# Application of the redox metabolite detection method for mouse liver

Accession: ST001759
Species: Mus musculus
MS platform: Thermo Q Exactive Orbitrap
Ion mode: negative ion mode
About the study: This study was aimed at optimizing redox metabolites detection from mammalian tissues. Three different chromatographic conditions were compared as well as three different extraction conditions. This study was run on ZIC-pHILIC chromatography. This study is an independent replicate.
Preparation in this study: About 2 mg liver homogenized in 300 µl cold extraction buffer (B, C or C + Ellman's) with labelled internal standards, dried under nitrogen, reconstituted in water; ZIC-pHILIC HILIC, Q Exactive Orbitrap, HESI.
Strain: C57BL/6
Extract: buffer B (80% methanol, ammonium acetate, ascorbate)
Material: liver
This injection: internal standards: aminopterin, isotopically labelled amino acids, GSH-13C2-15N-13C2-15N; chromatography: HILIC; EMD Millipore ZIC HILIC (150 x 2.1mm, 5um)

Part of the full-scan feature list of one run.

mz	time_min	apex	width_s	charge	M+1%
294.868	10.70	2.1e4	15	-	-
118.952	10.72	1.0e5	46	-	-
158.944	10.72	8.8e4	74	-	-
152.927	10.72	8.4e4	26	-	-
192.920	10.72	7.3e4	72	-	-
238.911	10.72	5.6e4	19	-	-
176.942	10.72	3.8e4	37	-	-
252.924	10.72	2.7e4	20	-	-
300.885	10.72	2.4e4	22	-	-
236.903	10.72	1.9e4	8	-	-
139.077	10.72	1.8e4	24	-	-
629.138	10.74	1.1e5	13	1	26
349.022	10.76	4.0e4	13	-	-
213.143	10.76	2.7e4	15	-	-
174.947	10.79	1.2e5	39	-	-
326.974	10.79	6.2e4	17	-	-
217.036	10.79	5.6e4	20	-	-
135.024	10.79	2.9e4	9	-	-
199.134	10.79	2.2e4	11	-	-
358.870	10.79	2.0e4	15	-	-
232.894	10.79	1.9e4	13	-	-
464.992	10.79	1.8e4	7	-	-
409.044	10.79	1.8e4	11	-	-
126.020	10.79	1.8e4	50	-	-
168.013	10.79	1.8e4	13	-	-
506.969	10.81	1.8e4	9	-	-
393.012	10.83	6.4e4	10	-	-
135.034	10.83	3.6e4	13	-	-
221.060	10.83	2.9e4	11	-	-
173.082	10.83	2.7e4	109	-	-
328.938	10.83	2.5e4	12	-	-
468.915	10.83	2.3e4	11	-	-
290.971	10.83	2.2e4	19	-	-
234.914	10.83	2.2e4	36	-	-
392.016	10.83	2.1e4	10	-	-
299.015	10.83	2.1e4	16	-	-
367.011	10.83	2.0e4	9	-	-
348.956	10.85	6.5e4	18	-	-
306.986	10.85	4.7e4	4	-	-
387.011	10.85	4.5e4	11	-	-
535.037	10.85	2.0e4	16	-	-
157.012	10.87	1.0e5	20	-	-
152.986	10.87	9.4e4	15	-	-
422.027	10.87	9.2e4	10	-	-
212.033	10.87	4.7e4	13	-	-
408.993	10.87	4.5e4	9	-	-
497.055	10.87	4.0e4	10	-	-
160.962	10.87	3.7e4	13	-	-
199.001	10.87	3.5e4	15	-	-
162.960	10.87	2.8e4	11	-	-
203.067	10.87	2.7e4	13	-	-
519.037	10.87	2.6e4	10	-	-
284.954	10.87	2.5e4	14	-	-
467.035	10.87	1.8e4	7	-	-
446.933	10.87	1.8e4	14	-	-
388.966	10.89	3.5e4	16	-	-
135.035	10.90	4.9e4	13	-	-
387.118	10.90	4.0e4	11	-	-
437.019	10.90	3.2e4	12	-	-
370.938	10.90	2.9e4	17	-	-
291.037	10.90	2.9e4	11	-	-
179.989	10.90	2.6e4	68	-	-
459.001	10.90	2.1e4	13	-	-
96.977	10.94	9.0e4	20	-	-
185.009	10.94	2.8e4	20	-	-
351.038	10.94	2.6e4	9	-	-
167.038	10.94	2.2e4	28	-	-
244.962	10.94	2.2e4	13	-	-
395.064	10.94	2.2e4	7	-	-
250.979	10.94	2.0e4	20	-	-
169.098	10.94	1.9e4	15	-	-
159.103	10.94	1.9e4	11	-	-
527.957	10.96	6.2e4	18	1	31
310.989	10.96	4.9e4	15	-	-
319.044	10.96	4.5e4	14	-	-
453.021	10.96	1.9e4	12	-	-
473.170	10.96	1.8e4	13	-	-
80.965	10.98	1.2e5	46	-	-
325.520	10.98	8.3e4	12	2	20
652.049	10.98	5.4e4	12	1	20
241.012	10.98	4.7e4	14	-	-
239.004	10.98	3.7e4	18	-	-
706.993	10.98	3.4e4	18	-	-
630.997	10.98	2.8e4	11	-	-
602.997	10.98	2.3e4	10	-	-
125.061	10.98	2.2e4	50	-	-
183.139	10.98	1.8e4	15	-	-
448.004	10.98	1.8e4	13	-	-
263.475	10.99	7.9e4	13	-	-
685.011	10.99	6.1e4	12	1	27
609.013	11.01	6.3e4	12	-	-
402.996	11.01	5.2e4	14	-	-
198.002	11.01	2.9e4	13	-	-
506.992	11.01	2.8e4	10	-	-
116.035	11.01	2.2e4	28	-	-
481.051	11.01	2.0e4	10	-	-
189.052	11.05	9.8e4	13	-	-
112.988	11.05	3.5e4	13	-	-
182.010	11.05	2.9e4	55	-	-
163.113	11.05	2.3e4	33	-	-
112.999	11.05	2.0e4	18	-	-
92.025	11.08	2.6e4	11	-	-
455.095	11.08	1.9e4	8	-	-
175.036	11.08	1.8e4	11	-	-
385.037	11.10	2.0e4	18	-	-
482.010	11.12	5.1e4	12	-	-
427.997	11.12	3.2e4	11	-	-
132.030	11.12	3.1e4	20	-	-
159.066	11.12	2.9e4	64	-	-
503.992	11.12	2.7e4	13	-	-
196.011	11.12	2.6e4	31	-	-
400.008	11.12	2.0e4	9	-	-
105.056	11.12	2.0e4	9	-	-
337.206	11.12	1.8e4	13	-	-
164.036	11.12	1.8e4	22	-	-
418.009	11.14	2.0e4	11	-	-
406.015	11.16	9.0e4	13	-	-
282.085	11.16	5.0e4	14	-	-
278.529	11.16	2.6e4	12	-	-
725.112	11.16	2.1e4	9	-	-
460.028	11.16	2.1e4	13	-	-
150.042	11.16	1.9e4	9	-	-
165.997	11.16	1.9e4	9	-	-
440.029	11.16	1.9e4	11	-	-
439.990	11.18	2.0e4	15	-	-
764.056	11.19	3.4e4	15	-	-
236.174	11.19	2.4e4	12	-	-
179.989	11.19	2.3e4	20	-	-
133.066	11.19	2.1e4	42	-	-
240.890	11.19	1.8e4	32	-	-
310.008	11.21	1.8e4	10	-	-
96.977	11.23	8.1e4	11	-	-
170.997	11.23	3.0e4	35	-	-
289.115	11.23	2.6e4	13	-	-
321.211	11.23	1.9e4	7	-	-
559.069	11.25	3.3e4	30	-	-
199.001	11.27	4.8e4	15	-	-
160.962	11.27	4.4e4	15	-	-
212.955	11.27	3.7e4	13	-	-
209.030	11.27	2.8e4	18	-	-
620.023	11.27	2.5e4	13	-	-
138.980	11.27	2.2e4	11	-	-
184.986	11.30	9.0e4	24	-	-
378.982	11.30	4.7e4	13	-	-
349.055	11.30	4.5e4	13	-	-
357.000	11.30	3.4e4	11	-	-
447.063	11.30	2.6e4	14	-	-
168.013	11.30	2.2e4	39	-	-
289.068	11.30	2.1e4	10	-	-
119.035	11.30	2.0e4	13	-	-
351.057	11.30	1.9e4	11	-	-
220.983	11.30	1.9e4	9	-	-
271.057	11.30	1.8e4	13	-	-
429.089	11.32	2.0e4	15	-	-
124.007	11.34	8.1e4	35	-	-
137.987	11.34	2.7e4	11	-	-
169.098	11.34	2.3e4	9	-	-
105.056	11.34	2.0e4	22	-	-
94.030	11.34	1.8e4	31	-	-
744.087	11.38	8.6e4	15	1	27
173.958	11.38	7.1e4	39	-	-
326.074	11.38	4.2e4	8	2	24
187.061	11.38	2.3e4	57	-	-
225.186	11.38	2.3e4	30	-	-
96.977	11.41	7.6e4	7	-	-
665.217	11.41	3.3e4	23	-	-
653.157	11.41	3.1e4	13	1	30
155.072	11.41	2.9e4	103	-	-
132.868	11.41	2.0e4	18	-	-
114.056	11.41	2.0e4	20	-	-
170.082	11.41	1.9e4	24	-	-
535.085	11.43	8.8e4	9	2	45
224.916	11.43	8.4e4	30	-	-
580.048	11.45	3.3e4	21	-	-
268.050	11.45	2.8e4	13	-	-
334.896	11.45	2.6e4	23	-	-
346.846	11.45	1.9e4	25	-	-
166.958	11.45	1.8e4	26	-	-
264.908	11.47	3.7e4	28	-	-
146.046	11.49	7.5e4	18	-	-
166.023	11.49	3.2e4	64	-	-
220.936	11.49	2.6e4	20	-	-
190.036	11.49	2.5e4	18	-	-
251.016	11.49	2.4e4	12	-	-
145.014	11.49	2.3e4	42	-	-
192.103	11.49	1.9e4	24	-	-
159.103	11.49	1.8e4	33	-	-
298.914	11.51	2.2e4	27	-	-
309.088	11.52	4.4e4	12	-	-
146.966	11.52	3.6e4	9	-	-
176.942	11.52	2.7e4	31	-	-
260.929	11.52	1.9e4	11	-	-
394.852	11.52	1.8e4	19	-	-
328.880	11.56	4.9e4	24	-	-
246.930	11.56	4.1e4	20	-	-
258.892	11.56	3.9e4	26	-	-
207.139	11.56	2.3e4	24	-	-
134.973	11.56	2.2e4	20	-	-
310.878	11.56	1.8e4	22	-	-
294.904	11.58	3.1e4	27	-	-
